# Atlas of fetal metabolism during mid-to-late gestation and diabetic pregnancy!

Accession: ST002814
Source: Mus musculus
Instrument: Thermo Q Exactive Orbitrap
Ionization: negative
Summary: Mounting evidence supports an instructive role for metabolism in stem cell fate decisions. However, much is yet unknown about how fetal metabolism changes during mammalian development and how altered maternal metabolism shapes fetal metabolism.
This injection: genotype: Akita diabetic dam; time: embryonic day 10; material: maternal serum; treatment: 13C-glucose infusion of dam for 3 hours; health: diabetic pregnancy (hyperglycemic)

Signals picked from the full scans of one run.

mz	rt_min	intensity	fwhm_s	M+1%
184.9342	9.40	3.5e4	25	-
369.0040	9.40	2.9e4	22	-
187.1071	9.40	2.8e4	16	-
194.0283	9.40	2.7e4	16	-
228.2035	9.40	1.9e4	13	-
296.1444	9.40	1.9e4	16	-
200.9420	9.40	1.6e4	13	-
449.0248	9.45	2.3e5	19	-
182.8969	9.45	1.2e5	13	-
139.0416	9.45	9.1e4	13	-
213.0332	9.45	5.7e4	13	-
210.0233	9.45	5.7e4	13	-
195.9908	9.45	4.2e4	13	-
184.8926	9.45	3.7e4	22	-
312.9038	9.45	3.3e4	19	-
157.0233	9.45	2.8e4	25	-
315.1007	9.45	2.1e4	16	-
607.1292	9.51	4.2e5	34	22
445.0746	9.51	2.0e5	9	-
499.1028	9.51	1.9e5	9	-
376.9719	9.51	1.4e5	13	-
112.9593	9.51	5.2e4	92	-
199.1688	9.51	4.4e4	89	-
605.1368	9.56	4.3e5	21	-
351.0136	9.56	3.3e5	16	-
352.0128	9.56	3.0e5	13	-
449.1504	9.56	1.7e5	16	-
182.9374	9.56	1.2e5	38	-
157.0200	9.61	2.3e5	46	-
175.0024	9.61	1.8e5	15	-
157.0964	9.66	4.9e5	21	-
185.0552	9.66	4.6e5	21	-
347.9992	9.66	4.0e5	34	-
394.1819	9.66	2.1e5	15	-
101.0704	9.66	2.0e5	18	-
91.2422	9.66	1.9e5	18	-
175.5020	9.66	1.8e5	15	-
157.0602	9.71	5.5e5	21	-
913.2060	9.71	5.3e5	18	-
159.1122	9.71	4.8e5	21	-
102.0180	9.71	4.2e5	21	-
245.0770	9.71	3.4e5	21	-
129.0652	9.71	3.4e5	21	-
123.0060	9.71	3.1e5	21	-
247.0556	9.71	3.0e5	18	-
123.5400	9.71	3.0e5	21	-
123.0576	9.71	2.9e5	21	-
84.0075	9.71	2.8e5	360	-
141.0653	9.71	2.8e5	18	-
233.0763	9.71	2.8e5	18	-
145.5188	9.71	2.8e5	15	-
201.0503	9.71	2.7e5	18	-
132.0468	9.71	2.6e5	21	-
228.0741	9.71	2.6e5	18	-
636.0809	9.71	2.5e5	24	-
159.0759	9.71	2.4e5	18	-
145.4915	9.71	2.1e5	15	-
123.0785	9.71	2.0e5	24	-
145.5565	9.71	1.9e5	18	-
145.7940	9.71	1.6e5	11	-
583.5483	9.71	1.6e5	28	-
123.0505	9.71	1.6e5	11	-
145.0270	9.76	3.3e5	15	-
73.0214	9.76	3.0e5	21	-
98.0231	9.76	2.8e5	15	-
123.0770	9.76	2.5e5	21	-
249.0713	9.76	2.1e5	15	-
640.0880	9.76	2.1e5	18	-
115.0258	9.76	2.1e5	24	-
173.4953	9.76	1.9e5	21	-
174.0391	9.76	1.2e5	31	-
145.0482	9.81	4.4e5	21	-
217.0817	9.81	3.3e5	21	-
230.9953	9.81	2.3e5	24	-
101.5483	9.81	2.0e5	21	-
171.0759	9.81	1.9e5	24	-
429.9664	9.85	4.3e5	31	-
523.0838	9.85	3.1e5	12	-
428.9664	9.85	2.9e5	40	-
477.0730	9.85	1.8e5	19	-
118.9969	9.91	1.5e5	13	-
184.9843	9.91	7.7e4	23	-
162.9563	9.96	7.5e4	106	-
90.0262	9.96	4.9e4	407	-
897.2382	10.02	3.4e5	37	-
182.9354	10.02	1.5e5	30	-
391.0625	10.02	1.4e5	16	-
168.9795	10.02	1.3e5	16	-
183.0280	10.02	8.9e4	26	-
244.9633	10.02	5.7e4	390	-
149.0075	10.02	3.9e4	13	-
501.1186	10.02	3.7e4	13	-
94.9689	10.02	3.0e4	23	-
190.0343	10.02	3.0e4	17	-
209.0288	10.07	3.9e5	34	11
431.0144	10.07	3.6e5	17	13
703.1305	10.07	2.3e5	10	-
165.0389	10.07	1.7e5	17	-
290.9563	10.07	1.2e5	13	-
201.1343	10.07	9.1e4	17	-
313.0033	10.07	8.6e4	13	-
502.1690	10.07	7.2e4	13	-
103.9973	10.07	6.4e4	46	-
473.0322	10.07	6.3e4	13	-
491.0430	10.07	4.3e4	13	-
475.0208	10.07	4.2e4	13	-
146.0231	10.07	4.0e4	390	-
259.0213	10.07	3.9e4	13	-
103.0021	10.07	3.8e4	298	-
388.9750	10.07	3.5e4	16	-
184.9510	10.07	3.5e4	10	-
161.0439	10.07	3.4e4	374	-
179.0544	10.07	2.3e4	151	-
341.9978	10.07	2.3e4	16	-
94.9903	10.07	1.9e4	13	-
411.0408	10.13	4.0e5	16	-
449.0246	10.13	2.6e5	17	12
96.9584	10.13	1.6e5	10	-
627.1360	10.13	9.3e4	10	-
725.1122	10.13	7.6e4	10	-
661.0943	10.13	6.9e4	16	-
585.9520	10.13	5.9e4	16	-
170.9953	10.13	5.0e4	33	-
112.0500	10.13	3.5e4	397	-
719.0977	10.13	3.2e4	13	-
186.1122	10.13	2.4e4	380	-
335.0460	10.18	1.9e5	16	-
78.9575	10.18	1.5e5	36	-
308.0563	10.18	7.2e4	16	-
467.9561	10.18	6.0e4	13	-
525.9400	10.18	5.9e4	13	-
236.0224	10.18	4.3e4	13	-
427.0041	10.18	3.8e4	13	-
184.8920	10.18	3.1e4	23	-
307.1503	10.18	3.1e4	20	-
351.0202	10.18	3.0e4	13	-
331.0346	10.18	2.2e4	26	-
94.9545	10.18	2.1e4	40	-
140.0701	10.18	1.9e4	315	-
166.9557	10.18	1.9e4	13	-
195.0497	10.18	1.8e4	16	-
632.1699	10.18	1.6e4	75	-
611.1419	10.24	3.0e5	13	35
194.9449	10.24	1.6e5	16	-
174.9454	10.24	1.6e5	16	-
118.9499	10.24	1.1e5	16	-
351.0556	10.24	1.0e5	16	-
216.9270	10.24	9.1e4	13	-
122.9659	10.24	7.5e4	16	-
261.0010	10.24	5.8e4	23	-
172.9565	10.24	5.6e4	16	-
176.9337	10.24	5.3e4	26	-
136.9605	10.24	5.1e4	16	-
254.9119	10.24	5.1e4	13	-
305.0678	10.24	5.0e4	16	-
186.9636	10.24	4.9e4	16	-
206.0454	10.24	3.9e4	13	-
198.9527	10.24	3.7e4	16	-
180.9506	10.24	2.9e4	13	-
250.0357	10.24	2.6e4	13	-
258.9197	10.24	2.6e4	13	-
210.9708	10.24	2.5e4	13	-
365.0168	10.24	2.4e4	16	-
392.1297	10.24	1.8e4	13	-
411.0305	10.29	1.9e5	13	9
216.9173	10.29	1.9e5	17	-
270.9243	10.29	1.3e5	13	-
365.1184	10.29	1.2e5	17	-
182.9557	10.29	9.3e4	33	-
257.9907	10.29	5.7e4	23	-
272.9133	10.29	5.6e4	13	-
433.0104	10.29	5.3e4	20	-
314.8947	10.29	5.3e4	10	-
709.1113	10.29	4.8e4	13	-
238.8995	10.29	4.7e4	10	-
166.9736	10.29	4.4e4	20	-
288.9487	10.29	3.6e4	13	-
200.9850	10.29	2.0e4	13	-
508.9971	10.35	1.5e5	20	-
96.9328	10.35	8.2e4	20	-
96.9763	10.35	4.8e4	20	-
482.9590	10.35	4.5e4	23	-
525.9295	10.35	4.3e4	20	-
426.9944	10.35	3.8e4	20	-
296.9204	10.35	3.5e4	23	-
554.1203	10.35	3.4e4	17	-
374.8974	10.35	3.2e4	23	-
530.9800	10.35	2.7e4	23	-
120.9361	10.35	2.5e4	20	-
94.9888	10.35	2.4e4	54	-
119.0333	10.35	1.7e4	367	-
306.9966	10.35	1.5e4	17	-
194.9342	10.40	3.1e5	20	-
96.9696	10.40	2.0e5	13	-
129.0176	10.40	1.9e5	10	-
138.9690	10.40	1.6e5	17	-
96.9835	10.40	1.1e5	13	-
96.9467	10.40	8.1e4	17	-
194.8934	10.40	7.5e4	17	-
96.9461	10.40	7.2e4	17	-
